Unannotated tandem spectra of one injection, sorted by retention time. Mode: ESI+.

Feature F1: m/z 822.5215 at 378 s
542.3207 <100.0>
483.2468 <35.5>
543.3237 <25.7>
146.9819 <11.1>
484.2505 <8.3>
544.3289 <5.8>
337.2760 <3.5>
504.3006 <2.2>
86.1019 <1.8>
184.0748 <1.7>
359.2570 <1.7>
520.3323 <1.4>
505.3011 <1.3>
445.2283 <1.2>
104.1121 <1.1>
485.2628 <1.0>
543.2457 <1.0>

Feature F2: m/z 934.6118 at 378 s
542.3193 <100.0>
543.3216 <32.8>
544.3381 <25.0>
184.0747 <23.4>
483.2449 <18.9>
482.3256 <6.8>
520.3297 <5.7>
504.3011 <5.5>
566.3190 <5.2>
545.3397 <4.9>
484.2544 <3.7>
542.2350 <3.4>
507.2445 <3.2>
361.2771 <3.2>
500.2726 <2.8>
521.3313 <2.6>
337.2784 <2.0>
104.1102 <1.8>
359.2570 <1.7>
567.3333 <1.7>
520.2568 <1.6>
483.3271 <1.6>
494.3171 <1.6>
416.2808 <1.5>
516.3261 <1.5>
136.0755 <1.5>
445.2273 <1.5>
724.0028 <1.4>
544.2635 <1.4>
545.2595 <1.3>
107.0846 <1.3>
526.2805 <1.3>
233.1786 <1.3>
558.2255 <1.2>
146.9852 <1.2>
121.0814 <1.2>

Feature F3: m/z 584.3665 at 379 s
104.1110 <100.0>
184.0737 <96.9>
192.0664 <88.4>
146.0609 <82.6>
174.0577 <53.8>
584.3676 <28.4>
355.2556 <28.0>
125.0037 <17.6>
105.1108 <17.2>
313.2661 <12.6>
193.0756 <11.4>
185.0804 <9.8>
356.2607 <8.8>
357.2758 <7.6>
240.1039 <7.4>
227.1469 <7.1>
181.0316 <6.7>
251.0694 <6.3>
259.1639 <6.3>
147.0647 <6.0>
303.1917 <5.9>
175.1102 <5.7>
123.0487 <5.6>
175.0605 <5.6>
122.0323 <5.3>
151.0185 <5.3>
197.0891 <5.1>
473.2504 <5.0>
582.3090 <5.0>
132.0918 <4.9>
143.0136 <4.9>
166.0677 <4.9>
187.1419 <4.9>
337.2508 <4.9>
232.9397 <4.8>
211.1448 <4.8>

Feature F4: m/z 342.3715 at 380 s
342.3679 <100.0>
186.2254 <23.3>
202.2207 <19.5>
203.2233 <8.6>
135.0850 <6.8>
187.2229 <6.2>
184.2120 <6.2>
155.0900 <5.7>
135.0523 <4.4>
99.0461 <4.3>
81.0746 <4.2>
95.0831 <4.2>

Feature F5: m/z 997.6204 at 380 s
520.3375 <100.0>
184.0743 <79.5>
521.3401 <30.1>
478.2932 <8.7>
522.2515 <6.5>
185.0779 <6.2>
500.2783 <5.2>
522.3428 <4.8>
337.2706 <4.0>
494.3120 <3.8>
542.3144 <3.3>
482.3286 <3.1>
566.3233 <2.8>
460.2855 <2.3>
518.3215 <2.3>
544.3351 <2.3>
523.2568 <2.3>
502.3148 <2.3>
516.3010 <2.0>
186.0804 <1.9>
606.3568 <1.9>
501.2769 <1.8>
567.3259 <1.6>
104.1111 <1.5>
483.3216 <1.5>
545.3433 <1.4>
504.2985 <1.3>
338.2875 <1.2>
479.3015 <1.2>
457.2318 <1.1>
533.3430 <1.0>

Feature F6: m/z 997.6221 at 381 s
520.3378 <100.0>
521.3415 <32.7>
184.0742 <13.2>
522.3458 <5.1>
478.2894 <3.2>
542.3201 <3.1>
104.1106 <2.7>
500.2667 <2.7>
522.2583 <1.8>
524.2772 <1.8>
502.3325 <1.7>
479.2970 <1.6>
337.2752 <1.4>
494.3247 <1.1>
526.2939 <1.1>
460.2883 <1.1>
482.3244 <1.0>

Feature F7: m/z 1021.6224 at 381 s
520.3375 <100.0>
542.3187 <48.0>
521.3414 <27.5>
184.0735 <23.6>
544.3373 <17.9>
543.3250 <14.2>
104.1103 <11.7>
548.2731 <8.2>
545.3410 <6.0>
478.2874 <5.3>
483.2430 <3.0>
502.3161 <3.0>
504.3087 <2.9>
502.2864 <2.7>
500.2731 <2.5>
524.2679 <2.5>
522.3356 <2.3>
494.3285 <2.2>
482.3241 <1.7>
337.2641 <1.7>
522.2515 <1.6>
520.2457 <1.4>
484.2573 <1.3>
479.3012 <1.3>
495.3307 <1.2>
385.2672 <1.1>
526.2951 <1.0>
546.3551 <1.0>
361.2630 <1.0>

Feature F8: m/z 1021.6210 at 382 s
520.3369 <100.0>
521.3404 <28.9>
542.3190 <16.7>
544.3346 <6.6>
184.0736 <5.8>
543.3235 <5.1>
104.1108 <4.6>
522.3459 <3.8>
502.3265 <2.6>
545.3361 <2.1>
483.2380 <1.5>

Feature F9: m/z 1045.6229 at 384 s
520.3362 <100.0>
521.3391 <60.9>
568.3360 <29.6>
522.3435 <28.1>
184.0751 <15.5>
1041.6787 <14.3>
544.3363 <12.1>
104.1106 <10.5>
542.3204 <9.8>
569.3387 <9.2>
1042.6837 <6.6>
1040.6758 <5.1>
545.3410 <4.9>
523.3478 <4.7>
543.3239 <3.7>
566.3162 <3.6>
502.3294 <2.5>
503.3333 <2.4>
546.3444 <1.9>
570.3420 <1.5>
185.0780 <1.4>
1043.6648 <1.4>
478.2983 <1.3>
105.1164 <1.3>
590.3135 <1.2>
567.3356 <1.2>
535.3530 <1.1>

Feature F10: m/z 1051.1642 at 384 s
520.3392 <100.0>
542.3120 <47.1>
521.3369 <42.0>
568.3378 <33.1>
544.3418 <22.2>
543.3141 <21.6>
569.3397 <20.7>
522.3524 <18.9>
545.3346 <15.3>
590.3111 <14.4>
1039.6642 <14.2>
1040.6804 <13.9>
566.3221 <12.6>
570.3480 <11.9>
591.3185 <8.1>
184.0755 <8.1>
478.2836 <7.3>
479.2936 <6.8>
546.3467 <6.7>
1041.6727 <6.3>
523.3531 <6.2>
104.1105 <5.5>
568.2869 <5.5>
526.3061 <5.4>
571.3497 <4.6>
454.2967 <4.2>
482.3179 <4.0>
477.1903 <3.9>
545.2441 <3.6>
468.3495 <3.5>
1041.8080 <3.2>

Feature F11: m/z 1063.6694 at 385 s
520.3376 <100.0>
544.3368 <84.6>
542.3194 <59.7>
1063.6719 <47.3>
521.3408 <26.6>
545.3421 <23.3>
543.3237 <19.9>
104.1109 <18.8>
1061.6553 <11.1>
184.0751 <10.2>
546.3442 <5.9>
522.3462 <5.8>
483.2458 <5.2>
566.3154 <4.0>
590.3146 <3.5>
568.3376 <3.3>
623.4310 <3.1>
647.4350 <2.8>
534.3534 <2.4>
502.3226 <2.3>
558.3581 <1.7>
624.4388 <1.3>
520.2374 <1.3>
526.3283 <1.2>
648.4387 <1.2>
547.3484 <1.2>
484.2521 <1.1>
591.3356 <1.0>
567.3180 <1.0>

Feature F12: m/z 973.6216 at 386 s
520.3370 <100.0>
521.3412 <28.9>
542.3195 <11.7>
184.0739 <7.4>
522.3427 <5.5>
104.1129 <4.3>
502.3256 <1.6>
543.3193 <1.4>
185.0794 <1.2>
313.2771 <1.2>
476.2717 <1.1>

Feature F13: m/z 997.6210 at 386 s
520.3379 <100.0>
544.3350 <51.1>
542.3192 <42.3>
521.3414 <26.6>
545.3428 <18.7>
543.3259 <14.0>
184.0743 <13.7>
104.1108 <10.7>
522.3475 <7.2>
566.3195 <6.4>
313.2694 <5.3>
502.3182 <4.6>
546.3378 <3.1>
454.2939 <2.4>
590.3140 <1.9>
483.2430 <1.8>
568.3195 <1.8>
544.2644 <1.7>
482.3313 <1.7>
258.0953 <1.7>
520.2433 <1.7>
569.3445 <1.6>
184.0491 <1.6>
507.2456 <1.5>
567.3308 <1.4>
526.3271 <1.4>
105.1091 <1.3>
484.2629 <1.3>
478.2889 <1.2>
530.3165 <1.2>
544.1963 <1.2>
104.0882 <1.2>
185.0791 <1.1>
296.2700 <1.1>
476.2747 <1.1>
399.2719 <1.0>

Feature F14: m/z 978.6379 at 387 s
542.3185 <100.0>
520.3395 <43.5>
521.3410 <41.6>
543.3219 <28.7>
184.0729 <28.3>
104.1088 <18.8>
522.3438 <16.5>
544.3351 <16.1>
518.3171 <13.4>
496.3376 <11.3>
497.3454 <9.7>
454.2934 <8.2>
590.3213 <6.9>
313.2692 <5.4>
526.2982 <5.1>
498.3472 <4.6>
508.3303 <4.4>
185.0737 <4.4>
503.3228 <4.2>
519.3334 <3.5>
545.3490 <3.5>
484.2380 <3.4>
566.3126 <3.1>
542.2607 <2.8>
483.2448 <2.7>
504.3250 <2.7>
567.3220 <2.7>
385.2733 <2.6>
173.0200 <2.4>
146.9863 <2.3>
500.2576 <2.3>
530.3311 <2.3>
482.3242 <2.2>
531.2369 <2.1>
502.3011 <2.1>
314.2733 <2.0>

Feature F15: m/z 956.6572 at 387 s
518.3171 <100.0>
520.3361 <62.1>
184.0746 <43.1>
496.3386 <34.0>
519.3198 <28.2>
508.3363 <22.4>
521.3394 <21.5>
542.3198 <20.9>
313.2690 <15.1>
478.2889 <12.6>
104.1116 <11.0>
476.2685 <10.5>
566.3106 <9.0>
497.3454 <8.1>
337.2747 <7.9>
185.0721 <7.1>
460.2482 <6.6>
498.3307 <6.4>
479.2845 <6.3>
459.2547 <6.2>
544.3506 <6.0>
454.3046 <5.2>
522.3290 <4.7>
461.2544 <4.6>
502.2966 <4.2>
466.3241 <4.1>
590.3060 <4.1>
507.2366 <3.8>
106.0529 <3.6>
503.2901 <3.6>
483.2325 <3.6>
499.3340 <3.6>
259.2358 <3.4>
479.3415 <3.4>
523.3216 <3.3>
338.2640 <3.3>

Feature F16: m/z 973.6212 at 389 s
496.3386 <100.0>
184.0737 <78.6>
497.3395 <33.3>
518.3206 <26.5>
520.3349 <21.8>
519.3182 <5.3>
498.3415 <4.8>
521.3315 <4.2>
508.3401 <4.0>
459.2449 <3.6>
185.0777 <3.6>
104.1125 <2.9>
522.3510 <2.8>
499.3424 <2.6>
542.3297 <2.2>
478.3300 <2.1>
462.2945 <2.0>
482.3187 <1.7>
186.0833 <1.5>
258.1146 <1.1>
543.3445 <1.1>
509.3320 <1.0>

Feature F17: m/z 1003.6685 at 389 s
496.3358 <100.0>
184.0740 <79.4>
497.3388 <34.7>
508.3367 <30.1>
518.3187 <29.7>
1003.6774 <13.7>
506.3566 <10.3>
519.3278 <9.3>
509.3417 <6.8>
991.6743 <4.8>
185.0757 <4.4>
498.3427 <4.2>
542.3234 <4.2>
507.3566 <4.0>
544.3345 <3.9>
522.3426 <3.7>
478.3257 <3.6>
520.3378 <3.2>
104.1108 <3.1>
510.3584 <2.3>
459.2474 <2.3>
521.3416 <2.0>
1001.6922 <2.0>
992.6758 <1.7>
186.0806 <1.6>
599.4402 <1.5>
490.3250 <1.2>
519.2739 <1.2>
478.2797 <1.0>
497.2733 <1.0>
566.3160 <1.0>

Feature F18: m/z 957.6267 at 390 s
184.0742 <100.0>
496.3368 <98.7>
497.3404 <23.5>
518.3258 <6.9>
185.0763 <4.9>
498.3444 <4.8>
519.3235 <3.8>
478.3233 <2.6>
459.2509 <1.5>
520.3370 <1.2>
521.3372 <1.2>

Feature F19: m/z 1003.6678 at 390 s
496.3371 <100.0>
497.3397 <25.6>
518.3154 <13.8>
184.0733 <13.2>
1003.6694 <9.6>
498.3387 <6.5>
542.3192 <6.0>
544.3425 <5.4>
546.3465 <4.1>
519.3232 <3.4>
520.3332 <3.2>
1001.6842 <2.8>
454.2906 <2.7>
545.3301 <2.4>
508.3312 <2.0>
543.3242 <1.8>
521.3491 <1.7>
462.2758 <1.4>
550.2784 <1.3>
499.3545 <1.1>
568.3571 <1.1>
530.3165 <1.0>
991.6479 <1.0>

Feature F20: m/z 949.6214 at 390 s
496.3357 <100.0>
184.0742 <75.4>
497.3396 <23.8>
518.3190 <7.8>
498.3430 <4.9>
185.0795 <3.3>
478.3214 <2.1>
459.2493 <1.6>
519.3250 <1.3>
186.0785 <1.2>
104.1092 <1.1>
479.3345 <1.0>
497.2557 <1.0>

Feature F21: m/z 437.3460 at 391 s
437.3457 <100.0>
175.1198 <87.3>
158.0946 <84.0>
116.0738 <38.8>
378.2980 <24.1>
420.3167 <17.0>
130.1031 <15.9>
115.0925 <12.5>
95.0909 <11.7>
159.0958 <11.7>
112.0909 <10.4>
176.1210 <9.5>
334.3079 <8.8>
379.3014 <7.5>
123.1214 <7.4>
119.0889 <5.6>
189.1611 <5.2>
147.1141 <5.0>
141.0724 <4.8>
114.1037 <4.7>
109.1057 <4.7>
332.2943 <4.5>
121.1004 <4.2>
283.1999 <4.1>
157.1060 <3.8>
81.0722 <3.7>
421.3180 <3.6>
93.0702 <3.5>
199.1456 <3.3>
163.1499 <3.2>
177.1276 <2.9>
201.1551 <2.8>
156.0492 <2.8>
99.0473 <2.7>
435.2314 <2.7>
162.0968 <2.6>

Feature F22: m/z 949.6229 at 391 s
496.3370 <100.0>
184.0746 <71.2>
497.3404 <24.7>
518.3223 <5.3>
185.0767 <4.6>
498.3427 <4.1>
478.3263 <2.4>
454.2895 <2.0>
519.3229 <1.2>
313.2735 <1.1>

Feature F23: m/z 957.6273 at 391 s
184.0753 <100.0>
496.3371 <94.1>
454.2904 <52.0>
313.2712 <48.0>
518.3184 <32.5>
508.3351 <18.2>
497.3390 <16.2>
436.2792 <15.9>
506.3613 <11.4>
520.3360 <9.9>
104.1115 <9.1>
363.2878 <8.7>
393.2327 <8.7>
509.3342 <8.6>
504.3124 <7.5>
498.3329 <7.1>
185.0808 <6.7>
459.2420 <6.2>
476.2709 <6.0>
502.2953 <5.8>
568.3385 <5.7>
542.3132 <5.6>
477.2668 <5.4>
496.2609 <5.4>
500.2685 <5.3>
337.2729 <4.6>
507.3668 <4.0>
498.2608 <3.8>
462.2928 <3.8>
521.3384 <3.7>
569.3345 <3.7>
519.3318 <3.6>
505.2943 <3.3>
593.3530 <3.1>
444.2648 <2.9>
522.3666 <2.9>

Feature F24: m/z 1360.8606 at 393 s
454.2903 <100.0>
455.2940 <24.0>
907.5757 <19.0>
908.5814 <8.2>
436.2796 <4.0>
456.2958 <3.2>
909.5875 <2.6>
313.2729 <2.0>
437.2868 <1.2>

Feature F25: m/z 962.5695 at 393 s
454.2895 <100.0>
313.2718 <56.3>
455.2957 <21.8>
436.2821 <21.0>
496.3382 <12.7>
518.3185 <9.9>
314.2754 <8.7>
508.3368 <7.6>
184.0740 <7.1>
393.2402 <5.8>
437.2806 <5.7>
497.3363 <4.3>
504.3039 <3.6>
519.3220 <3.5>
505.3094 <3.2>
216.0623 <3.0>
282.2754 <3.0>
104.1113 <2.9>
456.2980 <2.6>
476.2727 <2.5>
364.2933 <1.9>
394.2384 <1.6>
198.0592 <1.6>
363.2840 <1.5>
506.3397 <1.4>
509.3369 <1.3>
510.3481 <1.3>
520.3320 <1.2>
315.2699 <1.2>
498.3522 <1.2>
283.2809 <1.0>
142.0328 <1.0>

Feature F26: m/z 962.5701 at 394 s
496.3370 <100.0>
518.3176 <60.9>
497.3343 <45.4>
313.2737 <44.5>
454.2900 <43.5>
455.2955 <17.3>
184.0770 <15.5>
436.2767 <14.6>
104.1103 <14.3>
498.3427 <13.1>
314.2772 <11.1>
519.3098 <10.2>
505.3166 <8.5>
508.3394 <6.4>
437.2803 <4.7>
459.2445 <4.6>
364.2983 <4.5>
476.2766 <4.3>
520.3101 <4.2>
363.2831 <4.1>
520.3371 <3.9>
464.3360 <3.8>
509.3432 <3.4>
142.0324 <3.3>
393.2362 <3.3>
526.2958 <3.3>
437.1742 <3.2>
499.3481 <3.0>
478.3263 <2.9>
510.3228 <2.8>
518.2213 <2.8>
217.0787 <2.6>
229.1129 <2.6>
185.0832 <2.5>
496.2716 <2.5>
478.2949 <2.5>

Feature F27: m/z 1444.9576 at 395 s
991.6736 <100.0>
992.6732 <58.7>
993.6819 <15.8>
496.3363 <13.3>
497.3412 <4.2>
994.6978 <3.8>
992.4863 <1.3>

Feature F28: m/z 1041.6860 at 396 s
496.3371 <100.0>
546.3530 <89.4>
1041.6902 <49.6>
547.3561 <27.7>
497.3423 <24.2>
104.1112 <11.5>
184.0750 <9.6>
498.3446 <5.9>
548.3571 <4.0>
599.4344 <2.9>
478.3293 <2.8>
649.4573 <2.8>
528.3397 <2.1>
518.3228 <1.9>
510.3526 <1.4>
600.4390 <1.3>
560.3700 <1.2>

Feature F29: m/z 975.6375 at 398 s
496.3374 <100.0>
497.3405 <25.9>
184.0734 <13.9>
522.3539 <9.2>
518.3188 <7.7>
498.3453 <3.5>
104.1120 <3.3>
478.3224 <2.5>
519.3215 <2.3>
523.3596 <1.9>
488.2568 <1.5>

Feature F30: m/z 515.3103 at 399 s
459.2462 <100.0>
104.1113 <32.1>
146.9838 <8.1>
313.2709 <6.6>
460.2495 <6.5>
86.1016 <3.2>
478.3252 <1.5>
184.0723 <1.2>
314.2723 <1.0>

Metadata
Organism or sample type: Mus musculus
MS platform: maXis 4G
Extract: methanol-water (7:3)
Material: ileum
Treatment: taurocholic acid gavage
Title: Bile acids gavage experiment
